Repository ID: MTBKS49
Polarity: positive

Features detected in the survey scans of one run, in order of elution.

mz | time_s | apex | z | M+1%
606.297 | 966 | 4.5e1 | - | -
715.473 | 966 | 4.3e1 | - | -
229.143 | 967 | 4.2e1 | - | -
803.533 | 967 | 3.0e1 | - | -
674.443 | 967 | 8.6e1 | - | -
714.475 | 968 | 9.4e1 | - | -
731.504 | 968 | 5.0e1 | - | -
778.519 | 968 | 4.9e1 | - | -
188.963 | 968 | 3.0e1 | - | -
106.908 | 968 | 9.2e1 | - | -
620.270 | 968 | 8.1e1 | - | -
102.075 | 968 | 5.4e1 | - | -
817.480 | 968 | 4.8e1 | - | -
721.454 | 968 | 3.9e1 | 1 | 67
804.546 | 968 | 3.7e1 | - | -
557.414 | 968 | 3.0e1 | - | -
754.521 | 969 | 1.1e2 | - | -
108.908 | 969 | 9.6e1 | - | -
859.505 | 969 | 7.0e1 | - | -
637.265 | 969 | 5.4e1 | - | -
713.462 | 969 | 5.2e1 | - | -
655.293 | 969 | 3.9e1 | - | -
773.495 | 969 | 3.1e1 | - | -
316.200 | 969 | 3.7e1 | - | -
707.458 | 969 | 3.6e1 | - | -
688.443 | 969 | 3.3e1 | - | -
802.537 | 970 | 4.1e1 | - | -
778.529 | 970 | 3.0e1 | - | -
617.427 | 970 | 7.6e1 | 1 | 57
653.293 | 970 | 5.1e1 | - | -
646.389 | 970 | 3.9e1 | - | -
451.285 | 970 | 3.9e1 | - | -
190.958 | 970 | 3.7e1 | - | -
315.191 | 970 | 3.4e1 | - | -
631.411 | 970 | 3.2e1 | - | -
582.408 | 970 | 3.0e1 | - | -
672.427 | 971 | 8.2e1 | 1 | 44
599.415 | 971 | 7.3e1 | - | -
600.419 | 971 | 6.8e1 | - | -
602.429 | 971 | 4.9e1 | - | -
570.509 | 971 | 4.8e1 | - | -
557.403 | 971 | 3.1e1 | - | -
581.398 | 971 | 4.5e1 | - | -
188.960 | 971 | 3.6e1 | - | -
419.301 | 971 | 3.3e1 | - | -
647.400 | 971 | 3.2e1 | - | -
584.425 | 972 | 6.8e1 | - | -
391.283 | 972 | 5.6e1 | - | -
585.433 | 972 | 5.4e1 | - | -
675.452 | 972 | 4.5e1 | - | -
586.440 | 972 | 3.9e1 | - | -
102.129 | 972 | 9.3e1 | - | -
712.468 | 972 | 5.9e1 | - | -
595.482 | 972 | 3.8e1 | - | -
170.097 | 972 | 3.1e1 | - | -
690.456 | 973 | 5.8e1 | - | -
755.524 | 973 | 5.3e1 | - | -
103.958 | 973 | 4.6e1 | - | -
383.371 | 973 | 4.6e1 | - | -
673.434 | 973 | 3.0e1 | - | -
170.100 | 973 | 3.0e1 | - | -
738.555 | 974 | 9.5e1 | - | -
142.098 | 974 | 4.4e1 | - | -
554.517 | 974 | 9.3e1 | 1 | 39
703.278 | 976 | 1.0e2 | - | -
677.269 | 976 | 9.5e1 | - | -
1251.544 | 976 | 6.4e1 | 1 | 95
389.136 | 977 | 8.2e1 | - | -
283.143 | 977 | 5.6e1 | - | -
320.144 | 977 | 4.6e1 | 2 | 59
607.679 | 977 | 4.4e1 | - | -
1264.574 | 977 | 3.5e1 | - | -
594.281 | 977 | 3.4e1 | - | -
681.313 | 977 | 1.0e2 | - | -
1227.571 | 977 | 9.2e1 | 1 | 100
679.300 | 977 | 9.1e1 | - | -
1231.596 | 977 | 6.7e1 | - | -
283.146 | 977 | 5.3e1 | - | -
1244.555 | 977 | 5.3e1 | - | -
1278.564 | 977 | 4.2e1 | - | -
615.450 | 977 | 3.5e1 | - | -
1322.520 | 977 | 3.4e1 | - | -
711.285 | 978 | 1.1e2 | - | -
659.290 | 978 | 1.0e2 | - | -
1218.591 | 978 | 9.1e1 | - | -
1279.583 | 978 | 8.9e1 | 1 | 85
1262.586 | 978 | 8.8e1 | - | -
613.465 | 978 | 8.5e1 | - | -
744.291 | 978 | 8.5e1 | - | -
612.953 | 978 | 7.7e1 | - | -
1211.573 | 978 | 5.7e1 | - | -
597.273 | 978 | 5.1e1 | - | -
1217.068 | 978 | 5.0e1 | - | -
506.195 | 978 | 4.1e1 | - | -
614.962 | 978 | 4.0e1 | - | -
631.284 | 978 | 3.7e1 | - | -
1253.549 | 978 | 3.7e1 | - | -
1819.868 | 978 | 3.5e1 | 1 | 131
699.294 | 978 | 1.3e2 | 1 | 57
702.289 | 978 | 1.3e2 | - | -
